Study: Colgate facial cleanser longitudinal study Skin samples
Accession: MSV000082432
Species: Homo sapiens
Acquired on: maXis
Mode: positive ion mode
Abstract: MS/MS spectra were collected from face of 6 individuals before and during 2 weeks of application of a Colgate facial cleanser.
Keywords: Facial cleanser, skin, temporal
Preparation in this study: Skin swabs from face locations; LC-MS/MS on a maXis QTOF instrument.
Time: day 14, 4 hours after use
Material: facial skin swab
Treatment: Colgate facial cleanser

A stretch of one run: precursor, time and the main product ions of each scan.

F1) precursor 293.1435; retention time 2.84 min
107.068 270
133.086 558
138.051 215
172.101 306
180.080 273
189.041 412
207.056 685
210.109 321
217.131 277
221.147 262
231.057 215
233.067 733
237.055 219
239.022 222
251.080 383
252.078 273
271.133 999
275.018 303
277.095 241
291.113 237
291.230 241
293.145 853

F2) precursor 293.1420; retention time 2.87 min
133.083 893
139.057 273
153.060 239
174.072 225
181.048 215
181.105 208
189.045 215
202.109 228
213.000 225
213.084 205
227.112 402
231.019 174
232.132 273
233.074 358
234.084 228
240.106 293
251.085 385
271.132 222
277.094 944
283.173 249
291.119 208
293.143 999

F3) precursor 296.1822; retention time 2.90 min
89.058 931
111.081 234
121.101 468
122.030 260
133.091 445
137.086 200
139.036 204
141.123 188
155.102 256
177.111 999
179.116 245
199.124 332
211.079 471
213.007 358
221.134 260
234.098 226
252.071 264
255.249 219
263.122 200
270.197 211
278.139 283
279.127 268

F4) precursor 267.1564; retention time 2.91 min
85.096 13
109.064 18
139.110 15
149.097 13
153.088 13
161.090 28
173.095 20
181.084 16
193.090 15
207.139 18
209.088 14
209.116 18
231.091 23
231.146 13
237.108 17
249.113 148
249.157 17
250.122 21
251.125 14
251.171 14
251.233 16
267.156 999

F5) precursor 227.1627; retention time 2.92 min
84.079 199
93.066 243
99.039 171
101.099 231
121.099 287
123.119 318
125.093 203
128.109 541
133.107 195
151.114 223
152.106 199
167.130 374
173.132 207
177.952 307
181.117 227
191.140 283
193.082 227
194.996 239
209.146 999
209.187 302
210.162 505
227.159 390

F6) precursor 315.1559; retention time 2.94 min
97.105 134
110.072 120
133.090 201
148.069 133
149.036 117
149.061 160
157.085 99
177.111 185
195.001 153
206.090 94
210.111 166
213.005 256
219.019 113
221.146 97
225.016 104
233.073 152
237.064 104
251.080 233
251.990 125
277.091 280
296.186 97
315.156 999

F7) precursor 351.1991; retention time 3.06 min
89.060 426
133.085 999
159.090 100
166.035 100
166.091 192
177.112 423
187.098 110
201.166 94
210.121 142
217.102 134
221.137 177
227.197 99
232.127 166
237.027 157
239.151 155
283.177 301
310.085 120
312.154 107
327.197 161
331.183 117
335.144 105
344.176 114

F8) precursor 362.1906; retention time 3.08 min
87.045 265
89.058 524
91.057 137
99.087 135
102.066 296
107.074 193
118.092 118
124.085 184
131.077 259
132.079 174
133.087 999
155.112 182
177.113 462
178.126 240
199.093 124
217.106 130
222.150 116
237.166 143
309.138 143
352.204 249
359.755 135
362.187 665

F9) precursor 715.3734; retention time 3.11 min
127.078 29
159.122 45
175.102 27
192.110 31
213.085 30
241.158 27
289.180 26
291.175 36
367.214 33
395.214 27
401.093 28
431.139 41
445.178 56
461.194 39
575.247 28
657.363 115
658.377 65
659.339 38
694.426 60
712.415 47
713.271 44
715.372 999

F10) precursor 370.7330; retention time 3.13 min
87.042 71
89.061 375
103.046 79
109.058 71
133.088 999
134.087 139
147.067 83
155.091 92
164.107 104
166.099 91
175.097 67
177.112 325
181.037 70
208.133 75
211.174 207
221.133 104
232.129 100
243.163 80
276.160 71
283.177 176
327.208 72
369.157 166

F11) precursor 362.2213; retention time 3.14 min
87.043 46
89.060 999
90.065 59
102.070 51
118.092 58
124.087 37
131.072 91
133.086 968
134.088 53
155.101 192
161.117 37
177.112 949
195.124 60
199.123 113
221.135 267
239.143 65
265.169 89
267.181 44
283.170 59
309.187 61
327.199 64
362.225 64

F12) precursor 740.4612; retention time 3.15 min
109.064 96
123.099 48
131.069 59
133.085 202
176.104 46
177.115 123
191.090 58
222.152 41
239.141 45
265.161 44
299.157 46
309.146 49
313.229 51
331.227 41
416.258 46
428.216 40
622.251 41
696.312 42
723.452 89
724.445 56
737.425 52
740.470 999

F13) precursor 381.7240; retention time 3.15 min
88.045 142
89.060 705
103.044 213
115.061 146
133.088 999
155.094 180
177.114 511
178.114 165
195.066 161
221.115 161
221.141 183
230.055 189
233.066 165
235.121 165
265.169 174
280.158 159
311.194 133
328.133 138
328.198 133
363.212 127
373.208 239
380.219 178

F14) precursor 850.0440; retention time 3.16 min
159.116 42
212.119 45
225.935 46
229.156 50
245.940 51
299.927 44
317.173 44
335.187 48
352.211 57
405.663 54
440.988 51
460.987 43
543.970 50
563.969 43
584.026 43
675.985 167
695.986 59
787.952 44
808.003 999
809.005 135
848.445 99
850.048 401

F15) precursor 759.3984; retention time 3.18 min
135.082 122
137.064 118
175.150 166
201.117 172
222.119 129
253.166 155
287.158 124
296.208 120
311.191 137
313.099 126
315.191 197
317.195 151
331.178 141
415.141 122
432.156 137
635.210 116
680.168 122
701.400 371
701.454 141
733.219 151
757.347 124
759.402 999

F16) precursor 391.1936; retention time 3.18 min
89.061 222
133.085 999
137.060 85
147.064 138
147.099 111
155.096 129
177.111 364
178.113 87
190.091 84
191.090 106
203.100 85
221.133 86
227.167 84
243.150 155
254.146 124
259.121 84
265.162 137
283.176 94
319.146 93
327.370 91
361.916 82
391.191 176

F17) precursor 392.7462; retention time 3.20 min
89.059 249
102.066 131
103.037 106
109.055 101
120.087 115
124.079 133
133.085 999
134.089 136
144.109 106
149.024 136
166.094 128
173.081 121
177.112 488
184.100 115
197.136 136
221.144 126
265.171 111
283.176 201
287.146 154
327.168 124
371.231 104
391.195 132

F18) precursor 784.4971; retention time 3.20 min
89.054 342
95.048 372
101.058 357
133.082 346
159.116 382
167.113 423
176.102 372
177.110 973
193.122 413
239.156 428
319.016 326
333.206 311
391.153 311
409.162 372
410.207 367
457.094 326
511.261 311
531.236 331
549.149 494
767.460 999
768.466 769
782.387 423

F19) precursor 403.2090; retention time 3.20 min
89.061 696
90.062 172
110.067 165
133.086 999
147.063 296
166.086 280
175.102 246
177.109 244
189.052 151
195.092 305
199.096 167
199.121 197
211.071 147
221.136 226
234.079 174
237.070 163
243.120 165
276.156 192
287.142 269
309.189 206
395.219 197
403.213 287

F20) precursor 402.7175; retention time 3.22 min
89.066 363
103.037 424
116.066 260
121.108 242
132.096 208
133.088 999
134.102 385
147.066 411
177.085 307
177.110 320
191.094 389
199.094 255
212.138 272
217.104 285
275.101 368
287.147 298
303.199 216
307.150 246
314.187 350
357.130 303
363.155 246
389.173 212

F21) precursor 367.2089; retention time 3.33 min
121.044 80
125.060 98
155.082 84
166.088 88
186.076 64
209.115 81
233.054 67
251.126 249
253.129 67
255.110 78
265.137 70
276.192 61
293.143 103
309.174 85
349.201 146
349.240 81
351.163 61
351.206 61
360.156 75
365.139 107
365.193 244
367.204 999

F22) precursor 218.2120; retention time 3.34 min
154.991 85
218.213 999

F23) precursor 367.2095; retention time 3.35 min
83.049 77
117.069 82
149.090 78
161.134 44
178.068 49
191.109 44
192.106 76
233.113 107
251.126 427
252.122 86
261.151 44
291.151 95
291.189 56
293.136 152
323.101 42
339.219 66
344.169 41
350.201 45
351.207 48
365.132 66
365.192 67
367.212 999

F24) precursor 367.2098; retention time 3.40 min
95.062 124
101.096 94
159.078 85
177.090 89
181.084 87
188.103 135
195.098 101
199.134 83
243.200 70
245.062 68
251.122 440
252.130 148
261.108 89
269.113 117
279.148 69
293.130 172
313.214 73
327.174 86
343.181 93
365.188 159
365.230 77
367.212 999

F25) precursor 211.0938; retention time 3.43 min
95.088 999
102.850 188
167.071 524
181.122 524
182.091 692
188.919 613
191.023 554

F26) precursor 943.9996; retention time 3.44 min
83.050 145
94.077 117
105.069 112
124.128 123
164.927 108
181.093 101
192.091 88
197.114 126
205.141 89
245.166 125
277.149 85
296.121 78
315.093 101
340.112 114
342.226 86
459.239 111
470.268 95
507.284 78
555.257 98
870.533 86
910.331 101
943.993 999

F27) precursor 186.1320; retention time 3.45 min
127.106 259
156.078 262
163.116 183
170.048 43
186.131 999

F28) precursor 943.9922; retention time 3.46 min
191.139 104
203.110 97
211.127 102
217.124 138
233.127 105
259.148 95
271.167 111
275.125 159
285.184 107
331.226 123
338.114 111
343.202 104
399.244 100
403.174 104
424.479 130
510.254 100
549.329 136
586.385 118
651.198 130
663.207 98
773.450 104
943.984 999

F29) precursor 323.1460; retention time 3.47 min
183.098 126
205.147 121
215.122 203
216.122 136
217.132 131
223.129 74
250.021 116
260.160 168
263.129 210
264.100 126
265.146 96
281.204 99
287.163 131
289.179 183
303.172 292
304.120 141
304.178 82
311.192 148
321.157 104
321.183 124
321.238 99
323.146 999

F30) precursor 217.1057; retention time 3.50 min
97.990 227
173.078 296
183.108 358
198.818 45
217.102 999

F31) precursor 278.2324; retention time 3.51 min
123.055 39
151.061 71
156.096 55
186.185 184
187.189 76
237.113 65
255.089 53
255.104 58
273.138 45
278.232 999

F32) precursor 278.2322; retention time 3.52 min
104.074 109
107.088 77
110.069 60
125.093 15
153.092 96
186.185 197
190.181 56
197.078 56
207.123 64
219.117 80
230.211 128
241.144 40
261.105 35
261.186 67
262.013 45
273.133 101
278.229 999

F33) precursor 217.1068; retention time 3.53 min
173.051 125
217.109 999

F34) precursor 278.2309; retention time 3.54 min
87.103 38
117.999 24
129.051 34
159.070 17
166.089 84
167.086 18
171.031 30
186.184 85
187.190 44
203.082 38
203.121 28
217.123 19
217.191 53
221.196 34
227.120 34
230.206 64
233.129 30
245.144 21
256.134 19
259.156 111
260.217 64
278.231 999

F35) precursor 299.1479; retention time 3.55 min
119.051 124
123.126 150
126.131 72
137.133 179
187.112 107
233.945 122
239.235 284
240.106 92
240.242 131
245.068 92
257.246 181
258.263 146
263.130 46
275.252 133
281.212 79
297.127 61
299.144 999

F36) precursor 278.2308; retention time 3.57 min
91.054 192
166.084 70
167.092 183
169.120 165
186.183 121
230.211 84
239.082 37
259.224 132
260.226 58
261.149 100
262.210 97
278.233 999

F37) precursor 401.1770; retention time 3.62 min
99.046 71
104.060 52
105.074 68
133.087 55
151.035 49
163.037 50
168.105 73
177.090 52
177.115 103
181.047 52
182.080 83
215.126 47
217.096 56
218.084 48
321.072 47
329.173 66
341.254 61
343.171 48
349.193 85
371.225 68
383.156 73
401.181 999

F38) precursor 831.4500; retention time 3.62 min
111.086 247
149.098 238
203.111 342
221.118 267
231.095 293
243.130 339
246.147 410
316.186 537
326.176 425
344.183 775
345.185 299
359.237 241
367.075 221
397.131 218
413.273 327
429.233 270
457.270 672
463.216 233
488.267 215
700.347 241
814.450 324
831.449 999

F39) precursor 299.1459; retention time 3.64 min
175.074 176
197.057 183
199.078 271
201.007 135
209.076 176
211.029 220
238.146 274
239.089 230
257.251 291
275.263 176
282.176 156
299.141 999

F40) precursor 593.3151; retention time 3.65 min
105.071 147
117.069 152
147.081 195
163.000 152
175.110 131
209.036 154
213.141 134
231.087 197
238.144 152
243.105 192
247.134 142
277.182 147
313.199 170
319.163 210
327.132 126
364.229 152
387.174 212
437.227 137
453.238 131
585.327 142
591.169 126
593.316 999

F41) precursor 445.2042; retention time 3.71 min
89.059 62
103.037 48
105.039 28
133.085 103
139.080 32
177.116 112
191.087 28
201.111 28
245.125 33
265.162 32
268.188 30
275.111 82
283.226 27
309.193 32
327.204 36
346.191 29
387.202 45
393.252 28
399.184 30
411.228 28
427.181 26
445.208 999

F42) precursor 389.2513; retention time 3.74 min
96.084 140
111.042 116
141.091 146
167.027 105
167.990 118
192.999 92
203.110 98
205.020 142
217.063 74
219.081 83
229.150 170
231.112 209
235.133 107
268.065 24
274.099 100
289.088 135
292.068 79
311.212 63
314.154 105
352.215 120
387.246 142
389.253 999

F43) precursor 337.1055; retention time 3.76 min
120.082 136
141.094 212
211.071 79
222.065 171
224.138 166
254.106 95
255.193 103
273.153 196
275.260 136
292.236 46
293.173 109
300.255 68
303.230 117
317.254 248
318.156 112
318.213 101
319.190 182
335.183 245
335.209 166
335.257 204
337.107 999

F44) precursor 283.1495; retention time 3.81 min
93.071 756
120.084 851
158.095 810
171.122 634
181.064 607
207.075 607
207.215 567
212.111 162
222.161 756
238.158 999
238.225 486
241.211 607
243.226 540
266.133 594
267.150 945
277.227 459

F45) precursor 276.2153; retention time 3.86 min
87.045 257
157.076 102
164.087 114
167.109 96
181.163 124
188.963 106
194.130 116
199.214 150
229.997 84
233.126 84
241.141 98
251.091 80
276.217 999

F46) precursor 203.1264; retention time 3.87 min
93.072 96
107.088 85
131.976 114
158.929 27
175.100 89
178.970 116
185.085 100
185.115 62
203.130 999

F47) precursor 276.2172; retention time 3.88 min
87.044 267
166.082 127
190.176 85
200.110 60
202.169 85
213.108 53
218.115 68
229.990 88
243.161 63
257.188 82
274.208 102
276.217 999

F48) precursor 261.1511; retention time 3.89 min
95.085 113
125.093 117
134.099 67
161.136 142
163.072 91
203.124 231
225.151 69
243.138 999
244.143 291
246.073 66
261.152 555

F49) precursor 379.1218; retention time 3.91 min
89.061 29
109.065 116
195.119 44
203.176 69
205.151 100
209.084 71
222.073 69
324.107 38
343.218 31
357.165 89
361.215 48
362.244 76
369.073 49
377.185 58
377.299 50
379.123 999

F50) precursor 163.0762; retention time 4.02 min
105.034 143
163.074 999

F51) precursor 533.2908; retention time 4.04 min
80.052 86
87.042 99
89.061 268
131.079 67
133.089 410
166.089 73
177.110 140
208.079 61
221.134 137
230.153 60
232.132 61
239.144 71
255.119 76
265.170 71
297.169 63
309.188 60
339.120 63
383.737 60
419.244 75
447.202 74
517.265 65
533.293 999

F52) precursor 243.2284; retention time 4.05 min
99.078 194
100.076 185
145.118 211
149.133 67
173.129 278
183.099 274
189.089 169
191.145 236
221.151 434
225.151 223
226.174 999
227.198 245

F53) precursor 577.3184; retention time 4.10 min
83.057 83
89.062 136
102.069 147
111.070 87
117.094 312
131.094 114
133.088 140
166.031 96
177.111 428
202.136 95
205.144 85
213.117 102
217.097 130
221.137 263
237.110 85
243.159 104
250.153 91
261.110 94
307.154 86
523.277 87
575.323 98
577.323 999

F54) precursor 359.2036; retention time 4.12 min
127.074 83
179.107 148
191.093 86
193.047 203
193.073 114
208.081 174
223.146 151
236.159 140
273.047 137
275.164 220
294.205 143
297.082 111
297.213 237
314.316 123
325.097 143
339.219 120
340.225 194
341.197 143
343.142 191
357.125 191
359.205 999

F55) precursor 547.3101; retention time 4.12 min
133.067 210
133.083 230
165.086 197
173.132 178
199.136 576
215.132 178
224.086 191
225.144 210
248.990 158
252.128 200
261.116 430
285.155 310
297.106 210
305.133 168
311.152 191
385.157 168
445.237 158
449.210 162
475.169 181
545.257 262
545.302 239
547.311 999

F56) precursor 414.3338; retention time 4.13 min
95.053 55
131.075 84
159.114 67
167.067 54
177.163 34
180.079 71
190.136 101
209.153 43
229.104 58
246.113 46
290.103 49
301.080 69
302.161 73
330.164 47
344.031 28
352.155 74
355.180 51
374.198 55
396.201 44
399.233 34
414.339 999

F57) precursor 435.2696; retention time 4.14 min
123.042 127
159.114 148
167.070 99
229.159 75
235.101 92
250.071 112
252.133 103
291.186 109
295.191 105
300.164 92
301.224 129
307.196 94
313.107 126
327.181 96
337.174 97
349.140 86
354.155 82
374.164 99
416.220 81
433.217 148
433.252 77
435.269 999

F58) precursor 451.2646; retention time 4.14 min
89.059 208
203.133 352
211.095 352
213.147 241
223.125 449
233.117 232
235.170 236
251.120 232
261.105 227
263.108 246
295.014 396
311.193 198
319.167 246
329.137 236
367.199 251
373.235 208
406.213 280
433.258 285
435.256 193
443.216 251
449.254 883
451.262 999

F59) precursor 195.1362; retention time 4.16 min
97.060 766
107.090 780
108.086 753
117.072 315
121.061 903
133.100 260
133.119 315
153.035 753
163.063 493
177.047 684
177.111 657
179.086 999

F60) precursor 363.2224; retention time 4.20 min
107.084 81
121.105 110
135.086 112
137.058 88
141.097 82
142.096 130
167.070 311
227.140 101
249.121 82
253.167 93
262.221 90
265.132 77
271.170 999
272.173 76
280.697 79
281.212 87
305.113 85
318.249 84
323.147 84
327.258 167
345.217 575
361.201 118

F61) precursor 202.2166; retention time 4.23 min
99.088 87
156.169 34
185.090 127
202.213 999

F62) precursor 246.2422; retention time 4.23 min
107.087 295
109.109 205
111.075 245
113.047 148
121.101 238
124.084 111
246.246 999

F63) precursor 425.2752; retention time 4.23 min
96.070 639
143.112 537
145.109 592
159.121 490
163.072 518
187.141 546
193.123 555
213.139 379
249.156 749
267.169 601
319.216 379
321.111 490
331.212 583
340.003 462
348.250 500
356.146 398
365.181 462
389.249 472
390.238 481
407.149 435
419.946 796
423.244 999
